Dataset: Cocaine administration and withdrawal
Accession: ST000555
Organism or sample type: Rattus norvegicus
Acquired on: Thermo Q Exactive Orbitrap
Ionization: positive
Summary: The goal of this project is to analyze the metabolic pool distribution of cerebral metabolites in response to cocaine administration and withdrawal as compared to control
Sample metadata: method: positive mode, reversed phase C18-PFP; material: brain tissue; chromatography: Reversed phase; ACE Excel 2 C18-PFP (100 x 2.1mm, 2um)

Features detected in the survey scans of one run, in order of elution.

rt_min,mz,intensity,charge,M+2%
5.93,893.1,3.5e4,1,-
5.93,824.7,3.5e4,-,-
5.93,876.8,3.1e4,-,-
5.93,931.6,3.1e4,-,-
5.93,875.5,3.1e4,-,-
5.93,511.1,3.0e4,-,-
5.93,820.6,2.8e4,-,-
5.94,611.6,1.0e5,1,-
5.94,826.8,9.7e4,1,28
5.94,825.6,7.9e4,-,-
5.94,153.2,7.4e4,-,-
5.94,801.4,6.9e4,-,-
5.94,800.4,5.9e4,-,-
5.94,681.7,4.1e4,-,-
5.94,494.6,4.0e4,-,-
5.94,854.7,3.8e4,1,-
5.94,935.4,3.5e4,1,-
5.94,626.2,3.4e4,-,-
5.94,864.5,2.9e4,1,-
5.94,485.9,2.9e4,-,-
5.95,409.8,1.1e5,-,-
5.95,265.0,1.0e5,1,-
5.95,438.8,9.9e4,-,-
5.95,891.1,6.8e4,1,-
5.95,459.2,6.2e4,1,-
5.95,728.3,5.9e4,1,-
5.95,680.7,5.4e4,-,-
5.95,635.3,3.4e4,-,-
5.95,908.8,3.0e4,1,-
5.95,584.7,2.8e4,-,-
5.96,818.7,7.5e4,1,-
5.96,496.9,6.2e4,1,-
5.96,409.0,6.1e4,-,-
5.96,529.9,4.7e4,-,-
5.96,729.1,4.6e4,-,-
5.96,419.5,4.2e4,-,-
5.96,408.0,4.1e4,-,-
5.96,932.4,4.0e4,1,-
5.96,593.2,2.8e4,-,-
5.96,896.3,2.8e4,-,-
5.96,890.2,2.7e4,-,-
5.96,734.7,2.7e4,-,-
5.96,485.0,4.1e4,-,-
5.98,503.2,1.1e5,1,-
5.98,426.2,9.0e4,1,-
5.98,507.3,7.1e4,1,-
5.98,505.2,6.4e4,-,-
5.98,528.6,6.0e4,-,-
5.98,529.5,3.7e4,-,-
5.98,508.9,3.2e4,-,-
5.98,577.3,2.9e4,-,-
5.98,424.9,2.8e4,-,-
5.98,506.3,3.6e4,-,-
5.98,689.5,3.0e4,-,-
5.99,274.9,5.4e4,-,-
6.00,428.5,3.8e4,-,-
6.00,388.1,3.4e4,-,-
6.01,536.1,4.3e4,-,-
6.01,385.0,3.5e4,-,-
6.01,232.1,3.3e4,-,-
6.01,284.1,2.8e4,-,-
6.01,300.1,8.1e4,-,-
6.01,316.7,4.6e4,-,-
6.01,424.5,4.2e4,-,-
6.01,260.8,4.1e4,-,-
6.01,354.6,4.1e4,-,-
6.01,356.7,3.4e4,-,-
6.01,318.0,3.3e4,-,-
6.01,554.1,2.9e4,-,-
6.01,315.8,2.8e4,-,-
6.01,654.1,2.7e4,-,-
6.02,314.5,1.1e5,-,-
6.02,334.7,8.8e4,-,-
6.02,200.1,8.2e4,-,-
6.02,251.1,7.5e4,-,-
6.02,313.6,5.4e4,-,-
6.02,287.1,5.3e4,-,-
6.02,191.2,4.6e4,-,-
6.02,532.1,3.3e4,-,-
6.02,317.0,3.0e4,-,-
6.02,320.8,2.9e4,-,-
6.02,190.2,2.8e4,-,-
6.02,534.1,2.8e4,-,-
6.02,398.7,2.6e4,-,-
6.03,242.9,7.0e4,-,-
6.03,203.0,7.0e4,-,-
6.03,394.3,7.0e4,-,-
6.03,160.3,6.4e4,-,-
6.03,281.3,4.9e4,-,-
6.03,273.0,4.6e4,-,-
6.03,318.9,4.3e4,-,-
6.03,565.9,4.0e4,-,-
6.03,229.1,3.9e4,-,-
6.03,322.9,3.8e4,-,-
6.03,302.7,3.6e4,-,-
6.03,391.0,3.2e4,-,-
6.03,298.3,3.1e4,-,-
6.03,262.0,3.0e4,-,-
6.03,356.0,2.9e4,-,-
6.03,230.1,2.8e4,-,-
6.03,245.0,2.8e4,-,-
6.03,340.1,2.8e4,-,-
6.03,409.2,7.4e4,-,-
6.03,262.9,7.1e4,-,-
6.03,300.8,6.6e4,-,-
6.03,599.3,3.1e4,-,-
6.03,311.7,2.9e4,-,-
6.03,308.9,2.8e4,-,-
6.03,247.0,2.8e4,-,-
6.03,371.3,2.7e4,-,-
6.03,320.1,2.6e4,-,-
6.04,174.3,9.3e4,-,-
6.04,607.5,6.0e4,-,-
6.04,274.0,5.8e4,-,-
6.04,312.9,5.6e4,-,-
6.04,95.9,3.7e4,-,-
6.04,317.8,3.5e4,-,-
6.04,233.1,2.8e4,-,-
6.04,296.2,2.7e4,-,-
6.05,604.3,6.5e4,-,-
6.05,254.2,4.1e4,-,-
6.05,249.0,3.5e4,-,-
6.05,924.5,3.3e4,-,-
6.05,756.7,3.2e4,-,-
6.05,592.2,2.7e4,-,-
6.06,268.0,5.9e4,-,-
6.06,566.8,3.1e4,-,-
6.06,656.2,3.0e4,-,-
6.06,617.5,2.9e4,-,-
6.07,642.1,8.0e4,1,-
6.07,872.4,7.7e4,1,-
6.07,606.3,4.3e4,-,-
6.07,595.3,3.3e4,-,-
6.07,568.5,3.2e4,-,-
6.07,564.6,3.1e4,-,-
6.08,692.1,8.3e4,-,-
6.08,414.8,6.3e4,1,-
6.08,796.4,6.3e4,-,-
6.08,693.1,6.0e4,1,-
6.08,404.8,4.4e4,-,-
6.08,860.5,4.3e4,1,-
6.08,849.5,4.3e4,-,-
6.08,923.5,4.2e4,-,-
6.08,376.1,4.0e4,-,-
6.08,900.5,3.7e4,-,-
6.08,663.2,3.1e4,-,-
6.08,400.8,3.0e4,-,-
6.08,438.5,2.9e4,-,-
6.08,948.5,2.9e4,-,-
6.08,435.6,2.8e4,-,-
6.08,888.5,2.7e4,-,-
6.08,637.3,2.7e4,-,-
6.08,610.3,6.0e4,-,-
6.08,591.3,4.0e4,-,-
6.08,393.1,3.6e4,-,-
6.08,489.3,3.0e4,-,-
6.08,496.4,3.0e4,1,-
6.08,312.1,2.8e4,-,-
6.08,402.6,2.8e4,-,-
6.09,206.1,9.4e4,-,-
6.09,658.2,5.7e4,1,-
6.09,570.7,2.8e4,-,-
6.09,567.5,2.8e4,-,-
6.09,401.6,2.7e4,-,-
6.10,314.7,6.6e4,-,-
6.10,922.5,6.2e4,-,-
6.10,593.3,3.3e4,-,-
6.10,419.2,3.2e4,-,-
6.10,436.5,2.9e4,-,-
6.10,640.3,2.8e4,-,-
6.11,899.5,8.3e4,-,-
6.11,609.4,7.5e4,-,-
6.11,665.5,7.2e4,-,-
6.11,823.5,5.8e4,-,-
6.11,638.3,4.5e4,-,-
6.11,654.3,3.8e4,1,-
6.11,639.4,3.1e4,-,-
6.12,338.4,8.4e4,1,-
6.12,636.3,4.3e4,-,-
6.12,897.8,3.9e4,-,-
6.14,607.6,5.0e4,-,-
6.14,670.2,2.8e4,1,-
6.14,700.2,4.6e4,1,-
6.14,370.4,4.3e4,-,-
6.14,684.1,3.4e4,-,-
6.15,423.0,5.3e4,-,-
6.15,253.1,3.1e4,-,-
6.15,315.8,2.9e4,-,-
6.16,602.4,3.9e4,-,-
6.17,822.5,8.4e4,-,-
6.17,865.1,2.9e4,-,-
6.18,669.2,4.6e4,-,-
6.19,254.8,7.0e4,-,-
6.20,313.1,3.6e4,-,-
6.21,141.2,7.6e4,-,-
6.21,668.1,9.9e4,-,-
6.21,101.2,8.8e4,-,-
6.21,200.1,7.7e4,-,-
6.21,234.0,5.1e4,-,-
6.21,689.4,3.5e4,1,-
